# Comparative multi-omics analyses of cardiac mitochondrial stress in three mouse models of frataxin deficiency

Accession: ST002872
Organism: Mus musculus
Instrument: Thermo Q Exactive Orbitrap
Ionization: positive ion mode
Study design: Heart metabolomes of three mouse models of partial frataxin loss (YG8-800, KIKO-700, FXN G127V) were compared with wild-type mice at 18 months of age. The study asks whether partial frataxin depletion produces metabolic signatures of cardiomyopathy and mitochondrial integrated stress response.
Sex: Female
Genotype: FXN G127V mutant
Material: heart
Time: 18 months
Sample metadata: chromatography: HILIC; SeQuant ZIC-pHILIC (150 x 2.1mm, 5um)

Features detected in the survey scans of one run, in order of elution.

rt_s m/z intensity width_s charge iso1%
513 230.168 6.7e4 11 - -
513 158.013 6.4e4 81 - -
513 249.108 6.0e4 11 - -
513 294.094 5.7e4 7 - -
513 285.000 5.6e4 10 - -
513 338.996 3.6e4 11 - -
515 184.003 2.7e5 23 - -
515 185.021 1.9e5 169 - -
515 142.086 1.4e5 21 - -
515 148.993 7.9e4 23 - -
515 104.101 5.9e4 13 - -
515 168.052 5.3e4 15 - -
515 191.103 4.7e4 9 - -
515 159.100 4.2e4 12 - -
515 327.122 3.9e4 7 - -
516 183.062 2.2e5 171 1 15
516 104.992 1.5e5 48 - -
516 106.111 1.0e5 15 - -
516 294.001 7.2e4 10 - -
516 218.103 6.9e4 92 - -
516 126.022 6.3e4 49 - -
516 313.045 5.9e4 9 - -
516 260.044 5.6e4 40 - -
516 392.148 5.1e4 22 - -
516 263.031 5.1e4 13 - -
516 282.026 5.1e4 7 - -
516 310.071 4.9e4 9 - -
516 243.184 4.6e4 10 - -
516 211.097 4.4e4 59 - -
516 198.168 3.8e4 21 - -
516 352.172 3.8e4 9 - -
516 188.071 3.4e4 6 - -
517 199.039 2.7e5 135 - -
517 332.254 2.5e5 20 1 18
517 316.176 9.3e4 13 - -
517 253.067 6.2e4 10 - -
517 115.050 5.5e4 31 - -
517 223.052 5.5e4 42 - -
518 158.118 3.5e5 17 - -
518 229.170 3.5e5 15 - -
518 208.075 3.2e5 127 - -
518 70.065 8.9e4 7 - -
518 297.991 8.7e4 32 - -
518 168.025 8.1e4 20 - -
518 267.111 6.3e4 12 - -
518 265.052 6.3e4 10 - -
518 269.044 5.7e4 10 - -
518 197.059 5.3e4 13 - -
518 218.033 5.3e4 20 - -
518 265.956 4.8e4 17 - -
518 145.134 4.0e4 7 - -
518 180.066 3.6e4 9 - -
518 191.081 3.6e4 15 - -
518 179.082 3.4e4 16 - -
520 209.052 2.4e5 22 - -
520 143.082 2.3e5 16 - -
520 339.018 1.8e5 32 - -
520 224.088 1.3e5 27 - -
520 227.070 1.1e5 42 - -
520 224.979 1.0e5 16 - -
520 254.996 5.4e4 13 - -
520 223.008 5.2e4 11 - -
520 196.035 4.9e4 7 - -
520 208.082 4.2e4 46 - -
520 202.056 4.0e4 15 - -
520 282.013 3.9e4 27 - -
520 113.035 3.5e4 44 - -
521 323.040 1.9e5 24 1 22
521 281.030 1.8e5 22 - -
521 364.016 8.6e4 12 - -
521 268.980 7.5e4 15 - -
521 341.992 5.9e4 17 - -
521 181.015 5.5e4 7 - -
521 307.063 5.4e4 23 - -
521 322.006 5.4e4 12 - -
521 156.138 4.8e4 7 - -
521 382.968 4.2e4 12 - -
521 354.064 3.7e4 10 - -
521 192.944 3.6e4 22 - -
521 259.190 3.6e4 64 - -
521 206.992 3.4e4 13 - -
521 123.092 3.3e4 13 - -
522 369.213 8.2e4 13 - -
522 226.073 7.4e4 44 - -
522 211.069 7.3e4 11 - -
522 168.077 5.9e4 78 - -
522 201.027 5.4e4 50 - -
522 117.066 5.4e4 16 - -
522 146.060 4.4e4 6 - -
522 213.124 4.2e4 12 - -
522 208.025 3.9e4 17 - -
522 137.059 3.7e4 18 - -
523 189.087 2.3e5 15 - -
523 297.007 1.0e5 21 - -
523 76.076 6.0e4 11 - -
523 143.118 5.9e4 23 - -
523 167.082 5.4e4 81 - -
523 338.967 4.7e4 7 - -
524 239.019 1.5e5 20 - -
524 266.006 9.3e4 16 - -
